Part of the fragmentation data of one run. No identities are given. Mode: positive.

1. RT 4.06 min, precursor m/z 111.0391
strong (>30%): 79.0164 87.0039 88.0243 95.0320 98.9871 99.0122 100.0103 100.9409 106.0370 111.0405
medium (5-30%): 91.0191 95.0902

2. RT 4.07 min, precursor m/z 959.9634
strong (>30%): 157.0892 196.1465 239.1511 391.1901 413.2439 513.9984 546.9474 555.7604 562.9446 586.7947 630.3367 639.1417 640.7862 661.2014 661.3905 662.8996 663.1760 679.0170 702.8550 708.7491 714.9655 755.1699 757.9805 762.2117 799.8438 816.7087 828.0822 838.0028 861.5071 874.2684 956.5356 957.5073 957.9965 958.0141
medium (5-30%): 532.2397 823.7972

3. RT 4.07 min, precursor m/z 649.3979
strong (>30%): 88.0452 89.0578 102.0670 111.0720 113.0607 124.0805 131.0775 133.0856 144.0798 152.0596 166.0965 175.1017 177.1131 188.1062 199.1229 230.1407 235.1041 243.1551 254.1449 265.1640 265.2417 285.1980 293.1115 295.6847 311.1611 331.1268 333.1848 338.7013 372.2223 399.2404 452.7643 483.6674 601.3598 643.0275 645.6970 649.4001

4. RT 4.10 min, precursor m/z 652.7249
strong (>30%): 89.0611 164.1051 168.1097 177.1134 186.1185 428.2743 650.7334
medium (5-30%): 199.1217 221.1407 236.9397 239.1327 239.1573 298.1636 299.9409 313.1949 337.1154 345.1158 375.2239 385.9470 408.9393 413.7170 429.2829 433.8257 455.2806 470.9768 475.8385 487.5490 492.1733 493.2058 516.8871 531.9877 571.9994 583.9763 613.3484 635.3680 650.0287

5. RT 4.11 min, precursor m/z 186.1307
strong (>30%): 99.0643 163.1154 164.1175 167.9500 173.8414 181.1277 186.1337
medium (5-30%): 107.0507 111.0448 123.0751 127.0926 139.0163 141.0937 149.0958 162.9079 167.0367

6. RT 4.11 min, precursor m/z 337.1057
strong (>30%): 114.0926 193.0435 255.0936 269.0826 271.1050 291.1206 301.1646 306.0765 309.9037 310.1420 319.2827 319.3573 337.1058
medium (5-30%): 143.1056 149.0157 205.0690 206.0667 211.0419 219.8685 222.1945 237.0531 254.0437 255.0492 278.2180 291.1478 295.1676 302.2350 303.0876 314.1430

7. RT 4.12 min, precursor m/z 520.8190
strong (>30%): 89.0587 102.0669 124.0807 133.0853 177.1143 265.1663
medium (5-30%): 80.0546 87.0512 111.0741 113.0565 146.0957 155.0999 164.1027 166.0976 190.1130 195.1262 199.1253 219.1234 221.1393 231.9479 232.1317 243.1460 255.1381 276.1594 279.8319 281.9510 287.1925 312.6711 313.8216 320.1785 336.2073 357.8508 392.1898 434.9487 459.2939 474.0451

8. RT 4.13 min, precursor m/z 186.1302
strong (>30%): 85.0712 87.0241 125.9856 127.0971 128.9844 143.9606 145.1013 157.9975 162.9764 163.1118 164.1179 181.1259 186.1282
medium (5-30%): 145.1749 151.1075 165.1203

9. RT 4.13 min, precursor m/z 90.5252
strong (>30%): 88.0229
medium (5-30%): 88.4337 90.5286

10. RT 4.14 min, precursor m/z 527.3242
strong (>30%): 80.0519 89.0586 102.0645 107.0672 133.0845 177.1183 185.0920 199.1258 208.1379 221.1353 222.1441 243.1554 265.3228 274.0226 276.1559 286.1860 297.1449 302.6809 309.1887 373.9696 524.8315
medium (5-30%): 113.0586 117.0869 155.0948 175.0985 178.1109 210.1100 265.1609 287.1183 298.1704 337.1045 345.9954 367.0816 390.8247 396.2235 437.2110

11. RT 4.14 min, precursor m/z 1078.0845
strong (>30%): 157.0835
medium (5-30%): 98.8566 154.0962 158.0864 547.3475 567.8420 587.3489 599.3192 636.7168 653.9780 660.9869 661.7487 697.2955 711.8011 768.1235 774.1961 827.1618 887.2603 892.6096 901.4633 921.2981 966.6645 982.2532 998.4816
weak (<5%): 915.0513 931.2570

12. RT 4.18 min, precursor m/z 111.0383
strong (>30%): 79.0165 87.0037 87.9147 88.0248 90.9471 96.0074 97.0281 99.0136 102.0345
medium (5-30%): 91.0248 91.1026 106.8986 109.1445

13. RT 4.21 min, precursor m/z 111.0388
strong (>30%): 87.0056 97.0270 99.0166 100.0303 109.0366
medium (5-30%): 96.0055 96.0504 101.8880

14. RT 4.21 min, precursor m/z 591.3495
strong (>30%): 89.0593 124.0796 133.0860 155.1003 164.1053 177.1105 199.1228 221.1374 278.1916 279.1906
medium (5-30%): 95.0496 102.0687 117.0934 146.0897 156.1017 168.1060 175.0952 191.0835 210.1188 219.1234 232.1304 233.1395 243.1521 256.1640 287.6847 291.9251 295.6973 296.2007 308.8617 318.2073 318.6958 353.2116 362.2265 380.9567 513.8502 561.5216

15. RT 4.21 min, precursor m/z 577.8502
strong (>30%): 87.0427 89.0588 102.0727 107.8689 133.0839 134.0943 147.0686 158.0901 175.0940 177.1108 179.1152 187.0881 190.1158 194.1388 199.1270 213.1148 219.0998 237.1357 243.1584 256.1648 256.8876 278.2314 283.1874 287.1724 300.8507 309.1867 319.1975 357.2043 391.7412 415.2472 433.0644 469.2271 516.3046 547.3339 548.5019 575.8765

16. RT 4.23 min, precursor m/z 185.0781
strong (>30%): 185.0776
medium (5-30%): 95.0884 120.9801 125.9880 139.0749 141.1646 145.1079 162.0089 163.1218 180.8195

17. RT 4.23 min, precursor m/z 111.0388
strong (>30%): 87.0001 88.0223 91.0249 99.0110
medium (5-30%): 100.0284 100.0522

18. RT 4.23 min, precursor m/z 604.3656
strong (>30%): 89.0593 102.0673 103.0361 120.0722 124.0829 125.0348 133.0843 134.0939 146.0945 155.0974 168.1073 171.0742 177.1121 186.1187 191.0929 199.1282 210.1160 222.1439 243.1430 252.1494 253.1290 259.7890 279.1375 285.8568 305.8680 313.8324 317.1799 322.0204 322.1881 327.2031 362.6581 382.2345 391.1513 467.5450 547.5248 552.1537

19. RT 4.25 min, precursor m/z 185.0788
strong (>30%): 96.0894 125.9880 139.0163 143.9929 154.0766 163.1172 170.0901 185.0769
medium (5-30%): 125.9635 141.0914 143.9560 161.9731 172.9593 181.1270 183.1500

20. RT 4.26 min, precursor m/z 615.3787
strong (>30%): 89.0619 124.0807 177.1120 191.0930 199.1204 217.1035 221.1380 235.1238 259.1518 410.1870 525.1190
medium (5-30%): 102.0687 103.0411 107.9660 133.0875 155.0975 168.1048 198.9801 278.9482 283.1742 315.0804 337.0976 342.2600 346.7061 360.1411 402.1580 420.2288 448.8311 453.1457 496.8112 510.8895 512.9676 601.5314 603.9326 613.3295 613.8219

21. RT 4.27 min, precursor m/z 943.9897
strong (>30%): 944.0022
medium (5-30%): 168.0326 279.1939 330.0681 367.9395 405.3375 429.2627 445.9758 526.7373 549.2122 555.2739 573.0178 588.3616 590.9877 645.1675 662.8902 681.9116 703.1827 707.4645 720.2119 728.0328 735.3461 743.1024 769.1052 787.2112 803.5373 810.9648 831.8116 851.7042 868.8291 874.8398 910.0436 941.5020 941.9839
weak (<5%): 926.3140 926.4229

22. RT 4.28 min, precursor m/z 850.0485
strong (>30%): 807.9946
medium (5-30%): 212.9205 227.9236 292.8975 319.9190 352.7958 401.9147 402.9237 412.9535 440.9688 451.9488 456.7498 472.9466 508.1969 522.1619 525.9301 530.8516 550.2121 563.9693 593.9976 596.8984 597.3259 649.0666 651.3883 655.9780 660.2006 663.9501 676.0012 677.0094 703.9473 751.0246 808.4249 808.8262 808.9974 812.0408 850.0472

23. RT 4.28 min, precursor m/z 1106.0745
strong (>30%): 157.0869 185.0489 185.0785 231.0194 334.3147 447.0008 450.1924 486.0362 683.1892 686.8782 840.9991 921.9989 943.9920 945.0096 969.9935
medium (5-30%): 185.1922 319.1763 327.2354 541.9708 618.9795 629.9084 634.7675 661.5243 682.0413 683.1372 721.1885 757.4123 807.1874 860.2308 896.2787 930.2267 947.8137 956.1433 977.5370 1009.9228 1102.5564

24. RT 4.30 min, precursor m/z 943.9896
strong (>30%): 943.9940
medium (5-30%): 186.0860 253.0054 294.9592 305.8886 388.9210 389.1052 428.2209 450.6941 457.0384 507.5245 532.8960 546.1390 551.8076 568.9511 571.1392 571.3245 591.8671 605.0562 608.7587 623.1505 655.3055 655.3972 682.0252 682.7938 683.0328 692.2180 697.0488 746.1288 781.1314 883.5513 891.0541 905.1797 909.7731 913.5005 921.0869

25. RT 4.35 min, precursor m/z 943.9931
strong (>30%): 943.9869
medium (5-30%): 140.0683 142.1322 294.9285 337.9336 437.5021 452.1682 455.1703 481.1744 506.7097 584.3223 598.9932 610.3931 625.1968 649.0762 660.5118 683.1575 689.1617 691.0469 700.2489 712.3264 713.7065 717.1415 719.6245 724.0630 757.3242 762.5249 763.4365 799.6643 810.2057 829.2157 942.1541
weak (<5%): 425.7069 660.7877 661.3295 941.8246

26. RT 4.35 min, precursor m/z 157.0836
strong (>30%): 132.9819 139.0371 151.1369 157.0816

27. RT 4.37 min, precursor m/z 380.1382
strong (>30%): 121.0282 176.9839 194.9968 231.0193 244.0955 265.1610 278.1517 299.1072 308.1141 324.9449 359.2285
medium (5-30%): 133.0117 139.0374 181.0921 185.0732 193.0542 203.0708 214.0067 218.9792 227.0330 232.9299 249.0683 250.0812 252.0830 285.1747 297.1142 298.1294 307.0615 321.1788 321.2073 341.2381 351.0540 362.0184 363.1426 374.9430

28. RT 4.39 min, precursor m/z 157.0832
strong (>30%): 157.0835
medium (5-30%): 154.1062

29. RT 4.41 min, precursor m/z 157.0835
strong (>30%): 157.0831
medium (5-30%): 97.0994 106.0718 147.1866

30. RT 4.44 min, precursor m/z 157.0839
strong (>30%): 157.0834
medium (5-30%): 79.0518 90.9736 121.0281 121.0631 130.0160 147.0444 148.0272

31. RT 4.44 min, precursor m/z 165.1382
strong (>30%): 83.0952 109.1050 111.1181 138.1312 145.0503
medium (5-30%): 111.0804 131.0722 149.0788

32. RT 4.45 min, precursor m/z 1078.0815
strong (>30%): 157.0825
medium (5-30%): 154.0938 158.0886 185.0866 190.2226 207.1524 258.1092 274.1773 297.1484 402.6560 517.2081 560.8384 560.9090 598.3170 604.0541 648.0231 661.1761 661.9379 686.8204 698.4824 708.6171 725.0637 737.7518 773.9915 779.4932 793.3411 821.3003 830.2063 840.3874 881.5256 885.2540 948.5169 1007.7687 1034.0142 1039.1794 1051.2108

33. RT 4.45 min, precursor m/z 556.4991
strong (>30%): 80.0572 94.0733 117.0955 133.0851 146.0944 177.1107 191.1257 351.4227
medium (5-30%): 89.0592 102.0706 103.0371 124.0807 161.0406 168.1097 199.1295 212.1349 221.1319 226.1143 234.1419 251.1590 260.1509 265.1642 275.0338 278.8583 301.1093 307.1799 313.0929 321.8631 372.2416 388.2038 392.7922 442.4893 444.2726 504.3630 535.3678 548.0035

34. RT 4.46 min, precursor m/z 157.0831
strong (>30%): 157.0838
medium (5-30%): 112.0800 113.9758

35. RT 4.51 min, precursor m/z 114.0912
strong (>30%): 114.0896
medium (5-30%): 85.0658 90.9471
weak (<5%): 94.0058

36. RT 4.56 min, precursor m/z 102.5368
strong (>30%): 88.0230 91.0249 97.0315

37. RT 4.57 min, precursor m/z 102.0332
strong (>30%): 88.0233 97.0270
medium (5-30%): 79.0159 93.0177
weak (<5%): 84.9558

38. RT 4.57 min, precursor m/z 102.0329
strong (>30%): 88.0223 91.0275
medium (5-30%): 79.0176 90.0205 97.0289 97.8689 99.8713

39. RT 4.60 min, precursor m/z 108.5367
strong (>30%): 86.0034 87.0037

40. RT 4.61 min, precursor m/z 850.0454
strong (>30%): 175.9894 227.9295 249.1216 303.1931 320.9259 359.9523 431.0147 450.8546 451.9401 525.7429 544.9597 609.1071 646.0006 681.5945 694.0186 807.9954 808.0493 850.0542
medium (5-30%): 245.9345 318.8991 341.9104 443.1505 518.7104 526.9013 558.4683 587.0504 595.9174 605.0759 655.9675 703.4248 705.1658 727.7535 790.3597 805.5273 809.0099 847.9368

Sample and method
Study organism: Homo sapiens
MS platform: maXis
Material: personal beauty product
Method: UPLC-Q-TOF maXis positive mode
Study: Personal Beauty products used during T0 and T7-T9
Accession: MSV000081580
